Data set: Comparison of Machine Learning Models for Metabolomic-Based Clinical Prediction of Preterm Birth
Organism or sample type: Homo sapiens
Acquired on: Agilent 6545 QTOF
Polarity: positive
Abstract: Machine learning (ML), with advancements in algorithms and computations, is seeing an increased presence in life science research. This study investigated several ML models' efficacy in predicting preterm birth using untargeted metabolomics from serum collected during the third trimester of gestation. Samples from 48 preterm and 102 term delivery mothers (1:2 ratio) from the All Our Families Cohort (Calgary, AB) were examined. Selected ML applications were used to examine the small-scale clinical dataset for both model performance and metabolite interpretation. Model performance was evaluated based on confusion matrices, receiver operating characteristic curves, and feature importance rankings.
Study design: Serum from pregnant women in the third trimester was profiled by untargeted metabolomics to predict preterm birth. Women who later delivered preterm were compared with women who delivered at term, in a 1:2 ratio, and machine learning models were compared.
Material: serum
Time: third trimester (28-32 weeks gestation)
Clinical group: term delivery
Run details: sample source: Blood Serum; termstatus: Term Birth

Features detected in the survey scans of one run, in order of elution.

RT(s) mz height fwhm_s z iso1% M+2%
261 502.206 9.3e2 3 3 48 -
262 154.086 4.4e3 3 1 12 -
262 189.050 1.5e3 4 - - -
262 301.124 1.3e3 4 - - -
262 419.755 1.1e3 12 2 69 -
262 242.111 1.0e3 4 - - -
262 583.310 8.8e2 9 - - -
262 114.091 2.7e3 4 - - -
262 241.104 3.9e3 4 - - -
262 400.219 1.5e3 14 1 27 -
262 816.459 1.1e3 15 - - -
262 142.976 8.6e2 61 - - -
263 763.434 5.0e3 14 - - -
263 166.122 2.6e3 3 - - -
263 243.120 1.2e3 6 - - -
263 303.140 6.5e3 7 1 12 6
263 120.055 3.0e3 3 - - -
263 823.455 9.8e2 16 - - -
263 213.110 7.0e3 4 - - -
264 451.213 4.2e3 3 1 17 -
264 209.078 6.3e3 11 - - -
264 497.271 2.1e3 24 - - -
264 161.057 1.2e3 3 - - -
264 478.308 1.2e3 10 - - -
264 235.070 5.4e3 3 - - -
264 237.068 1.4e3 4 - - -
265 377.177 2.5e3 3 1 12 -
265 506.276 1.1e3 14 1 26 -
265 284.146 3.5e3 4 1 15 -
265 521.255 2.7e3 3 1 24 -
265 224.095 8.7e2 6 - - -
265 172.133 1.1e3 3 - - -
266 183.101 1.7e3 4 - - -
266 267.170 1.3e3 4 - - -
266 268.438 8.6e2 3 - - -
266 223.093 5.9e3 6 - - -
266 303.166 1.2e3 13 - - -
266 779.432 9.3e2 26 1 52 -
266 771.362 4.8e3 3 1 32 7
266 255.120 2.2e3 8 1 19 -
266 892.512 1.7e3 16 - - -
266 746.418 1.6e3 10 1 66 -
266 375.194 1.3e3 3 2 44 -
266 663.381 1.1e3 9 - - -
267 989.565 4.2e3 13 1 54 14
267 347.160 1.9e3 4 1 23 -
267 253.152 9.6e2 4 - - -
267 191.067 6.1e3 3 1 9 -
267 171.099 2.1e3 4 - - -
267 248.125 9.9e2 4 - - -
268 258.130 4.6e3 7 - - -
268 477.305 4.4e3 10 - - -
268 455.261 6.2e3 5 1 21 -
268 257.099 5.2e3 4 1 12 -
268 476.304 4.5e3 3 - - -
268 251.088 9.4e2 7 - - -
268 219.062 1.5e3 6 - - -
268 973.562 1.5e3 12 - - -
268 217.105 1.1e3 6 - - -
269 285.130 2.6e3 4 - - -
269 254.174 2.2e3 4 1 19 -
269 209.115 1.7e3 6 - - -
269 223.153 2.9e3 3 1 14 -
269 561.810 1.4e3 12 - - -
269 363.197 9.3e2 4 - - -
269 185.128 3.0e3 3 1 13 -
269 179.067 1.3e3 5 - - -
269 475.289 1.3e3 16 - - -
269 511.286 1.3e3 14 - - -
269 331.171 1.2e3 5 - - -
269 402.267 1.1e3 4 - - -
269 565.189 8.7e2 4 2 67 -
270 241.104 4.6e3 6 1 12 -
270 874.502 2.9e3 15 1 49 -
270 483.285 8.6e2 11 - - -
270 120.080 4.7e3 4 1 8 -
270 848.486 2.1e3 24 - - -
270 344.193 1.3e3 4 1 25 -
270 301.151 1.1e3 5 - - -
270 254.135 2.1e3 4 - - -
270 328.231 9.3e2 5 - - -
271 175.075 2.5e3 3 - - -
271 194.115 2.1e3 3 - - -
271 266.128 1.5e3 3 - - -
271 553.308 1.1e3 15 - - -
271 569.038 9.8e2 4 - - -
271 283.161 9.5e2 2 - - -
271 153.090 9.3e2 9 - - -
271 222.110 1.4e3 4 - - -
271 849.488 9.5e2 29 - - -
272 197.115 1.8e3 4 - - -
272 172.097 1.2e3 3 - - -
272 321.121 8.7e2 8 - - -
272 566.329 3.8e3 11 - - -
272 207.098 2.7e3 5 - - -
272 568.790 1.5e3 3 2 45 -
272 731.407 8.6e2 14 - - -
272 562.312 8.4e2 11 - - -
272 552.806 1.7e3 11 - - -
272 568.537 1.1e3 4 - - -
